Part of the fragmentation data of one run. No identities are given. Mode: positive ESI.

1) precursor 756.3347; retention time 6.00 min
166.086 : 8, 184.073 : 100, 341.111 : 6, 353.113 : 4, 409.177 : 2
488.179 : 9, 506.192 : 18, 562.254 : 2, 650.233 : 5, 724.307 : 47
756.338 : 3

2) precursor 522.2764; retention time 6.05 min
184.073 : 3, 451.231 : 13, 452.233 : 73, 522.275 : 100

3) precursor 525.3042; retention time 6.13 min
60.943 : 1, 107.027 : 1, 182.237 : 1, 308.974 : 2, 319.158 : 5
335.059 : 2, 345.240 : 2, 347.256 : 3, 454.248 : 6, 455.256 : 56
481.243 : 5, 525.300 : 100

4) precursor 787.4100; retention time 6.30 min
71.024 : 6, 184.074 : 23, 392.189 : 8, 457.294 : 7, 469.204 : 26
485.199 : 13, 713.336 : 42, 787.406 : 100

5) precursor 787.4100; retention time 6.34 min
64.068 : 5, 70.987 : 5, 75.033 : 7, 105.914 : 6, 117.837 : 6
184.073 : 17, 194.838 : 6, 267.761 : 6, 469.205 : 17, 485.200 : 10
559.273 : 8, 713.333 : 37, 745.854 : 7, 787.409 : 100

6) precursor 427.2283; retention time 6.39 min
261.107 : 100, 313.958 : 2, 323.144 : 11, 365.191 : 9, 379.206 : 43

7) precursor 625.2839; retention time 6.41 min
289.056 : 8, 291.810 : 7, 359.221 : 12, 361.235 : 58, 377.230 : 11
581.290 : 44, 625.279 : 100

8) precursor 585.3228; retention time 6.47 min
165.088 : 41, 177.088 : 19, 192.966 : 2, 195.099 : 100, 207.099 : 48
237.248 : 2, 239.126 : 2, 241.141 : 3, 253.141 : 4, 271.151 : 9
283.151 : 37, 509.894 : 3, 564.880 : 2

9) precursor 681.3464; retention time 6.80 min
78.965 : 2, 117.156 : 2, 146.849 : 2, 347.431 : 3, 435.052 : 3
453.210 : 17, 469.203 : 10, 681.344 : 100

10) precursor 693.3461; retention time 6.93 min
61.991 : 5, 76.901 : 6, 79.937 : 7, 168.969 : 6, 465.210 : 18
469.207 : 15, 693.345 : 100

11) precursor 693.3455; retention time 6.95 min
62.943 : 3, 402.692 : 3, 465.209 : 11, 469.203 : 21, 569.341 : 3
693.345 : 100

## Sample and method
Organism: Persea americana
Mass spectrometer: Orbitrap Fusion
This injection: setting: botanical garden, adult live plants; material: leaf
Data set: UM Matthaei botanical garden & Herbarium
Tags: Plant peptides
